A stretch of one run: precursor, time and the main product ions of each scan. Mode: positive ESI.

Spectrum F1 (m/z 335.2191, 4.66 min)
Big peaks (above 50% of base peak)	335.220
Mid-size peaks (10-50%)	196.110, 333.203
Small peaks (below 10%)	91.052, 109.099, 119.082, 123.078, 123.117, 149.098, 154.122, 157.015, 182.079, 195.097, 205.083, 223.091, 237.077, 250.096, 251.086, 251.130, 277.142, 291.120, 294.243

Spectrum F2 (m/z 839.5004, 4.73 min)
Big peaks (above 50% of base peak)	839.502
Small peaks (below 10%)	121.062, 121.093, 123.041, 123.079, 131.071, 139.074, 151.113, 158.059, 181.082, 197.080, 207.099, 221.082, 223.093, 237.112, 239.145, 247.140, 255.121, 263.163, 283.111, 293.136, 295.148, 325.163, 329.150, 338.165, 347.180, 365.165, 367.163, 377.178, 395.181, 423.202, 483.261, 515.260, 526.227, 528.295, 538.316

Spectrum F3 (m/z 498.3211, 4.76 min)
Big peaks (above 50% of base peak)	236.149
Mid-size peaks (10-50%)	120.079, 237.152, 478.354, 496.363
Small peaks (below 10%)	107.084, 166.085, 480.311

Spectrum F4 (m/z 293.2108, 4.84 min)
Big peaks (above 50% of base peak)	293.211
Mid-size peaks (10-50%)	151.111
Small peaks (below 10%)	79.054, 81.033, 81.068, 91.053, 93.068, 95.048, 95.084, 99.078, 105.069, 107.048, 107.084, 108.056, 109.064, 119.084, 121.063, 122.068, 123.078, 125.094, 131.084, 133.099, 135.079, 135.115, 137.094, 149.094, 152.114, 164.118, 165.126, 177.127, 223.133, 236.138, 237.146, 275.197, 276.205

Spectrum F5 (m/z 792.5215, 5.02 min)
Big peaks (above 50% of base peak)	792.524
Mid-size peaks (10-50%)	137.054, 197.077, 237.114, 239.089, 277.215, 413.178, 497.293, 499.141
Small peaks (below 10%)	123.041, 123.082, 155.106, 165.085, 178.098, 183.066, 195.098, 206.120, 253.101, 253.134, 297.125, 303.194, 323.142, 325.164, 329.156, 341.153, 349.192, 369.206, 399.202, 401.206, 415.187, 427.227, 459.228, 495.258, 499.256, 523.290, 790.514

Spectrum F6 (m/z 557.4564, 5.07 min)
Big peaks (above 50% of base peak)	557.457
Mid-size peaks (10-50%)	93.067, 95.085, 105.070, 109.101, 123.040, 123.079, 123.116, 133.100, 137.055, 145.099, 149.129, 161.130, 181.083, 193.086, 237.108, 251.126, 255.120, 265.217, 277.103, 279.121, 281.132, 295.152, 303.225, 309.166, 329.156, 351.184, 373.315, 521.433, 522.435, 539.451, 540.449
Small peaks (below 10%)	179.063, 209.073, 267.210, 487.376

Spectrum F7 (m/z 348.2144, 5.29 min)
Big peaks (above 50% of base peak)	348.215
Mid-size peaks (10-50%)	171.020
Small peaks (below 10%)	109.063, 113.060, 123.043, 123.079, 123.114, 124.078, 145.097, 173.131, 177.087, 193.083, 219.096, 235.097, 291.162, 291.229, 292.150, 293.141

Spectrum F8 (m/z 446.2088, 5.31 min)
Big peaks (above 50% of base peak)	358.193
Mid-size peaks (10-50%)	302.130, 359.196, 360.190
Small peaks (below 10%)	232.050, 245.059, 303.133, 304.127, 361.186, 404.198

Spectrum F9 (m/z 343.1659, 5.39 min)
Big peaks (above 50% of base peak)	106.064, 150.054
Mid-size peaks (10-50%)	132.043
Small peaks (below 10%)	97.064, 107.067, 139.073, 151.057, 183.060, 209.076

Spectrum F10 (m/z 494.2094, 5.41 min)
Big peaks (above 50% of base peak)	406.192
Mid-size peaks (10-50%)	105.068, 407.197, 408.190
Small peaks (below 10%)	106.071, 409.185, 452.197, 494.208

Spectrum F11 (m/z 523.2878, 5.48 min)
Big peaks (above 50% of base peak)	523.289
Mid-size peaks (10-50%)	101.060, 123.040, 123.079, 137.056, 138.062, 151.073, 165.088, 193.083, 209.075, 221.076, 223.095, 251.128, 270.087, 277.140, 280.164, 295.151, 309.162, 521.309, 521.381
Small peaks (below 10%)	97.066, 109.063, 109.101, 145.099, 152.081, 153.052, 177.091, 203.174, 235.130, 245.116, 249.109, 271.088, 279.118, 295.110, 335.156, 391.216

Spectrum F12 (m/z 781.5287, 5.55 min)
Big peaks (above 50% of base peak)	184.073, 781.529
Mid-size peaks (10-50%)	123.041, 197.079, 237.112, 465.246
Small peaks (below 10%)	123.078, 137.054, 139.074, 177.087, 179.066, 179.104, 193.082, 195.101, 205.079, 223.097, 253.104, 267.117, 277.150, 279.125, 295.152, 309.168, 325.124, 329.156, 379.176, 381.193, 393.318, 399.194, 403.194, 407.235, 409.217, 439.237, 453.176, 495.287, 523.289, 693.481

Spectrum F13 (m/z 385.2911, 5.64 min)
Big peaks (above 50% of base peak)	385.293
Mid-size peaks (10-50%)	121.060
Small peaks (below 10%)	83.048, 95.082, 97.064, 99.042, 99.077, 107.086, 111.077, 121.105, 122.034, 123.040, 123.079, 124.084, 125.059, 137.056, 137.095, 138.061, 139.074, 163.072, 165.088, 177.096, 179.101, 181.082, 183.061, 193.082, 197.075, 209.077, 255.118, 281.149, 295.156, 311.146

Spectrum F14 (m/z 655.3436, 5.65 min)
Big peaks (above 50% of base peak)	343.117
Mid-size peaks (10-50%)	123.039, 123.080, 181.081, 295.151, 344.122
Small peaks (below 10%)	95.083, 169.083, 183.063, 195.096, 197.078, 197.116, 209.079, 211.095, 223.091, 237.108, 255.119, 263.131, 265.140, 267.118, 277.141, 293.137, 309.174, 311.144, 323.145, 329.158, 337.202, 353.157, 357.145, 367.172, 381.182, 385.178, 397.180, 653.350

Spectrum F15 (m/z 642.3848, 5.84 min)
Big peaks (above 50% of base peak)	364.103, 382.114
Mid-size peaks (10-50%)	123.041, 137.057, 181.083, 195.101, 197.076, 203.104, 209.076, 231.100, 234.113, 235.125, 237.108, 246.111, 248.127, 264.126, 265.110, 266.151, 267.121, 274.105, 275.127, 281.136, 292.116, 318.093, 320.115, 320.190, 323.146, 330.164, 331.153, 336.107, 346.163, 348.181, 365.108, 374.162, 376.173, 614.420

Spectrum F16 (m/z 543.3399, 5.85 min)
Big peaks (above 50% of base peak)	407.241, 543.340
Mid-size peaks (10-50%)	408.242
Small peaks (below 10%)	123.040, 123.079, 137.095, 179.109, 181.083, 209.076, 237.110, 255.121, 279.156, 487.275, 541.323

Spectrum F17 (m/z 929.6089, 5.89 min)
Big peaks (above 50% of base peak)	474.283, 476.298
Mid-size peaks (10-50%)	475.286, 477.300
Small peaks (below 10%)	478.312, 543.342

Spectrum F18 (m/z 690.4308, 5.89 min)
Big peaks (above 50% of base peak)	690.433
Mid-size peaks (10-50%)	137.056, 209.078
Small peaks (below 10%)	97.065, 113.057, 115.075, 123.041, 123.076, 165.050, 169.045, 179.068, 179.103, 181.086, 191.066, 193.083, 195.099, 197.078, 237.112, 251.086, 253.144, 255.118, 269.136, 307.151, 323.146, 327.143, 338.161, 367.204, 369.190, 370.158, 379.129, 383.176, 385.185, 453.212, 474.280, 476.300, 477.292

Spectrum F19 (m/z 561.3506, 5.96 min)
Big peaks (above 50% of base peak)	561.351
Mid-size peaks (10-50%)	123.042, 197.078, 255.118, 389.237, 505.291, 559.397
Small peaks (below 10%)	109.097, 123.080, 135.117, 137.057, 137.096, 181.082, 193.080, 195.097, 209.077, 233.080, 236.133, 237.109, 251.090, 251.125, 256.119, 267.120, 271.113, 275.169, 281.135, 283.112, 308.122, 361.168, 390.234, 408.244, 487.377, 501.392, 506.304, 559.284, 559.338

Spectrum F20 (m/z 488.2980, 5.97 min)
Big peaks (above 50% of base peak)	488.298
Small peaks (below 10%)	123.040, 123.079, 139.071, 197.076, 207.094, 209.079, 223.088, 358.164, 432.236, 433.233, 434.245

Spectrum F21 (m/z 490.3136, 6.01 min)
Big peaks (above 50% of base peak)	490.313
Mid-size peaks (10-50%)	488.298
Small peaks (below 10%)	147.078, 159.077, 169.099, 197.096, 241.084, 289.105, 305.168, 369.130, 432.233, 434.250, 435.254, 487.362, 488.365

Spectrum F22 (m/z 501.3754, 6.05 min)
Big peaks (above 50% of base peak)	501.377
Mid-size peaks (10-50%)	123.041, 181.083, 255.119
Small peaks (below 10%)	95.045, 97.064, 121.061, 123.076, 137.056, 139.073, 151.078, 165.091, 177.089, 179.066, 179.107, 183.061, 193.081, 195.097, 197.078, 207.100, 209.076, 223.092, 235.129, 237.109, 239.122, 251.125, 253.105, 267.120, 281.137, 283.115, 283.263, 309.168, 311.149, 311.183, 499.281, 499.337

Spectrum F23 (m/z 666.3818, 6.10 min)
Big peaks (above 50% of base peak)	407.239
Mid-size peaks (10-50%)	121.062, 123.040, 137.056, 138.063, 151.073, 165.089, 179.066, 181.083, 197.078, 223.089, 237.109, 266.147, 267.122, 295.152, 309.171, 311.147, 323.141, 327.137, 329.157, 357.132, 369.182, 379.183, 381.185, 408.243, 423.211, 632.375, 663.456, 664.397
Small peaks (below 10%)	152.080, 193.085, 209.076, 255.119, 269.136, 310.171, 663.425

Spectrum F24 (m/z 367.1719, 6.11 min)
Big peaks (above 50% of base peak)	121.099, 123.042, 123.079, 137.054, 181.083, 193.083, 209.079, 237.112, 367.171
Mid-size peaks (10-50%)	69.068, 109.102, 111.045, 111.082, 123.112, 135.073, 135.117, 137.094, 161.132, 164.080, 165.048, 175.112, 175.150, 197.074, 197.114, 222.076, 235.093, 235.132, 251.084, 265.124, 277.139, 294.140, 295.157, 307.155, 337.127, 365.195

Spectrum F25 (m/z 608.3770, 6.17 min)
Big peaks (above 50% of base peak)	608.377
Mid-size peaks (10-50%)	552.311
Small peaks (below 10%)	111.081, 123.040, 123.079, 137.055, 137.094, 165.052, 177.087, 181.083, 193.082, 197.076, 207.135, 209.077, 211.096, 223.092, 235.128, 237.111, 251.127, 255.117, 277.215, 279.121, 293.134, 295.112, 295.147, 309.169, 323.146, 325.163, 333.201, 363.180, 407.242, 409.180, 436.263, 553.317, 605.425, 606.427

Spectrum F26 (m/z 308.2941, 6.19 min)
Big peaks (above 50% of base peak)	72.044, 114.090, 128.106, 308.295
Mid-size peaks (10-50%)	81.069, 83.085, 95.084, 100.075, 109.100, 123.079, 123.115, 142.121, 147.116, 156.136, 168.137, 170.151, 184.168, 196.170, 198.185, 212.198
Small peaks (below 10%)	67.053, 87.067, 97.066, 107.086, 121.099, 126.127, 133.098, 135.078, 135.117, 154.125, 161.132, 181.085, 224.200, 226.218, 238.215, 251.125

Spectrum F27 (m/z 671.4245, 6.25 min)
Big peaks (above 50% of base peak)	671.425
Mid-size peaks (10-50%)	360.215, 407.240
Small peaks (below 10%)	361.218, 408.244, 615.363, 616.366

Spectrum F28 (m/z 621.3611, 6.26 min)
Big peaks (above 50% of base peak)	621.361
Small peaks (below 10%)	123.040, 181.082, 209.076, 237.106, 323.147, 329.158, 519.291, 520.300, 521.308, 522.312, 540.003, 544.289, 545.291, 547.293, 565.299, 566.306, 618.360, 619.363, 619.437

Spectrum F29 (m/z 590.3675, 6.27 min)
Big peaks (above 50% of base peak)	279.156, 590.368
Mid-size peaks (10-50%)	138.064, 151.071, 197.077, 266.148, 280.160, 407.239
Small peaks (below 10%)	123.041, 137.055, 153.050, 165.049, 166.096, 181.083, 183.062, 195.098, 209.080, 239.126, 329.159, 408.243, 587.432, 588.408

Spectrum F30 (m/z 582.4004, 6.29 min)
Big peaks (above 50% of base peak)	230.117, 232.132, 276.123, 322.129
Mid-size peaks (10-50%)	169.049, 202.122, 204.137, 231.120, 233.136, 248.128, 258.112, 260.127, 277.126, 278.136, 294.134, 304.118
Small peaks (below 10%)	136.075, 141.053, 190.121, 203.106, 220.132, 266.137, 295.137, 302.102, 305.121, 323.132, 332.186, 378.191

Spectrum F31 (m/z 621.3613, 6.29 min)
Big peaks (above 50% of base peak)	621.361
Small peaks (below 10%)	109.102, 113.058, 123.039, 163.072, 181.081, 197.077, 209.075, 239.093, 255.125, 267.121, 295.157, 310.308, 321.165, 323.149, 323.181, 329.157, 335.145, 339.137, 347.181, 349.171, 393.968, 455.994, 475.994, 491.230, 519.296, 520.292, 521.312, 522.314, 540.005, 541.004, 558.018, 559.436, 565.297, 618.366, 619.438

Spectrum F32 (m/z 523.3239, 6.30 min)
Big peaks (above 50% of base peak)	523.324
Mid-size peaks (10-50%)	521.309
Small peaks (below 10%)	465.246, 467.261

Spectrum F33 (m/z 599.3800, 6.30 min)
Big peaks (above 50% of base peak)	230.117, 232.132, 276.123, 304.117, 322.128, 546.307, 548.320
Mid-size peaks (10-50%)	123.041, 169.050, 203.104, 204.138, 233.134, 248.127, 258.112, 260.127, 277.127, 278.136, 294.133, 302.101, 323.134, 331.155, 378.192, 390.223, 547.310, 596.377
Small peaks (below 10%)	181.083, 202.122, 231.117, 257.079, 275.091, 295.141, 305.124, 332.186, 474.247, 490.242, 492.256

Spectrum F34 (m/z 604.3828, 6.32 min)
Big peaks (above 50% of base peak)	602.368, 604.382
Small peaks (below 10%)	546.305, 548.320

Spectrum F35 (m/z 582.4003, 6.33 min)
Big peaks (above 50% of base peak)	230.117
Mid-size peaks (10-50%)	179.032, 231.120, 232.132, 274.108, 276.123, 302.102, 332.185
Small peaks (below 10%)	123.042, 181.082, 202.122, 203.107, 204.136, 206.081, 228.102, 233.135, 246.112, 248.127, 249.114, 258.114, 260.091, 277.128, 294.132, 303.106, 304.120, 320.113, 322.129, 376.176

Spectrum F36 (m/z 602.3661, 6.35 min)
Big peaks (above 50% of base peak)	602.365
Mid-size peaks (10-50%)	251.107, 353.174, 546.304
Small peaks (below 10%)	123.041, 137.055, 151.071, 179.068, 181.083, 183.062, 193.081, 195.098, 209.077, 223.100, 235.128, 237.090, 252.108, 253.103, 265.086, 269.135, 279.104, 279.154, 295.151, 297.108, 307.096, 311.145, 325.126, 325.164, 329.158, 331.155, 341.157, 354.180, 381.173, 547.306, 548.320, 549.324

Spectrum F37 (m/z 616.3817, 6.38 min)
Big peaks (above 50% of base peak)	616.382
Small peaks (below 10%)	486.246, 504.256, 560.319, 561.320, 562.332, 563.342

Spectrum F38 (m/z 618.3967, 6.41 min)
Big peaks (above 50% of base peak)	618.397
Mid-size peaks (10-50%)	616.381
Small peaks (below 10%)	123.040, 488.263, 560.319, 562.335, 563.340

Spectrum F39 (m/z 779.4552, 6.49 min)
Big peaks (above 50% of base peak)	184.073, 779.459
Mid-size peaks (10-50%)	123.039, 137.056, 181.085, 197.081, 209.075, 223.088, 237.113, 255.120, 267.121, 269.132, 295.147, 345.151, 385.184, 776.472, 777.460
Small peaks (below 10%)	121.062, 138.065, 193.087, 195.097, 239.125, 265.105, 271.116, 279.159, 309.129, 311.147, 323.142, 329.149, 381.187, 399.195, 415.198, 425.209, 445.370, 509.348, 777.519

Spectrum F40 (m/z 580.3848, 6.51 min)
Big peaks (above 50% of base peak)	580.385
Mid-size peaks (10-50%)	302.175, 330.170, 348.180, 362.232, 404.243, 478.317
Small peaks (below 10%)	184.096, 186.092, 200.105, 202.121, 228.102, 246.111, 260.164, 274.106, 274.179, 276.196, 288.158, 292.118, 303.177, 304.189, 306.168, 308.187, 320.187, 331.174, 349.182, 363.236, 376.249, 405.247, 422.254, 432.238, 479.319, 480.328, 506.313, 524.322, 525.326

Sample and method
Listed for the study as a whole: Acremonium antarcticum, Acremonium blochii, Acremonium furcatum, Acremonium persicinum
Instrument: impact HD
Preparation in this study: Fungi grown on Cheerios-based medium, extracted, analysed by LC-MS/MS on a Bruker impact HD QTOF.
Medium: Cheerios-based medium
Method: LC-MS/MS, Bruker impact HD
Data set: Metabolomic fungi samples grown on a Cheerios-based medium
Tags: Metabolomic, fungi, Microbes, Cheerios
